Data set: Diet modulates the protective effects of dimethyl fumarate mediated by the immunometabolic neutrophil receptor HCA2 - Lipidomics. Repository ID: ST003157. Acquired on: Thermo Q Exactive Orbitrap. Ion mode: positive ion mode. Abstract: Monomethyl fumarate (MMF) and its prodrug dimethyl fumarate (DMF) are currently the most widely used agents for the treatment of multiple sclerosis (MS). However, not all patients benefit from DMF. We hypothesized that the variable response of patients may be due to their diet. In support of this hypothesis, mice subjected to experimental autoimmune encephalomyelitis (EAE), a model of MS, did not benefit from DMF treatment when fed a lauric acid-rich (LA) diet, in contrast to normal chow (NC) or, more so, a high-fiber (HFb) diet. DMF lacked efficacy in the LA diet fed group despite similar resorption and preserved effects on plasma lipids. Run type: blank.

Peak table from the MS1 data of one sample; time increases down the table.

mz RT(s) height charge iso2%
493.481 2124 3.0e5 - -
465.468 2130 2.2e5 - -
748.773 2138 7.3e4 - -
521.530 2146 1.1e5 - -
608.616 2154 3.1e5 1 -
521.512 2155 2.6e5 - -
538.538 2155 1.2e5 - -
506.512 2157 5.8e4 - -
577.574 2158 2.0e5 - -
548.559 2158 1.6e5 1 -
721.745 2158 6.2e4 - -
578.577 2168 9.7e4 - -
576.590 2168 9.4e4 - -
580.585 2169 3.6e5 - -
594.601 2169 8.8e4 - -
637.651 2172 1.2e5 - -
522.515 2172 1.1e5 - -
478.480 2172 9.0e4 - -
553.557 2173 2.2e5 - -
664.679 2174 1.8e5 - -
450.449 2174 8.0e4 - -
692.710 2177 1.3e5 - -
493.499 2178 2.0e5 - -
605.605 2180 1.5e5 - -
665.682 2180 1.0e5 - -
524.522 2185 4.6e5 1 -
520.527 2185 2.7e5 - -
650.662 2185 5.6e4 - -
464.465 2192 5.8e5 - -
573.899 2192 6.3e4 - -
492.496 2193 5.4e5 - -
581.588 2193 1.7e5 1 -
552.554 2194 5.2e5 - -
693.713 2194 7.7e4 - -
511.510 2194 5.3e4 - -
510.507 2201 1.4e5 - -
852.853 2204 9.9e5 1 -
988.828 2204 9.5e5 1 -
702.862 2204 9.4e5 1 -
634.875 2204 9.3e5 1 -
920.840 2204 9.2e5 1 -
716.878 2204 9.1e5 1 -
566.888 2204 8.7e5 1 -
1056.815 2204 8.5e5 1 -
784.865 2204 8.4e5 1 -
256.299 2204 8.1e5 1 -
906.824 2204 8.0e5 1 -
838.837 2204 7.9e5 1 -
770.849 2204 7.8e5 1 -
648.891 2204 7.7e5 1 -
580.903 2204 7.5e5 1 -
1124.803 2204 7.2e5 1 -
498.900 2204 7.2e5 - -
430.913 2204 7.0e5 1 -
444.929 2204 6.9e5 - -
974.812 2204 6.7e5 1 -
512.916 2204 6.5e5 - -
1042.800 2204 6.2e5 1 -
1192.791 2204 5.5e5 1 -
866.869 2204 4.8e5 1 -
1002.845 2204 4.7e5 1 -
1110.786 2204 4.7e5 1 -
934.857 2204 4.6e5 1 -
1070.832 2204 4.3e5 1 -
1260.777 2204 4.1e5 - -
1138.820 2204 3.9e5 - -
798.881 2204 3.5e5 - -
1178.774 2204 3.4e5 1 -
1206.807 2204 3.4e5 1 -
1328.765 2204 3.3e5 - -
730.894 2204 3.2e5 - -
1274.795 2204 3.1e5 - -
526.931 2204 3.0e5 - -
662.907 2204 2.8e5 - -
594.919 2204 2.8e5 - -
509.920 2204 2.7e5 - -
1090.809 2204 2.6e5 - -
1022.822 2204 2.6e5 - -
509.883 2204 2.5e5 - -
1396.753 2204 2.4e5 1 -
913.831 2204 2.4e5 1 -
1246.760 2204 2.3e5 - -
1314.751 2204 2.1e5 - -
458.944 2204 2.1e5 - -
541.873 2204 2.0e5 - -
886.847 2204 1.9e5 - -
879.839 2204 1.8e5 - -
777.858 2204 1.8e5 - -
750.871 2204 1.8e5 - -
1342.782 2204 1.7e5 - -
555.889 2204 1.7e5 - -
523.935 2204 1.6e5 - -
675.876 2204 1.6e5 - -
1226.784 2204 1.6e5 - -
845.845 2204 1.5e5 - -
1532.727 2204 1.5e5 - -
1410.771 2204 1.5e5 - -
818.858 2204 1.5e5 - -
880.886 2204 1.4e5 - -
362.925 2204 1.4e5 - -
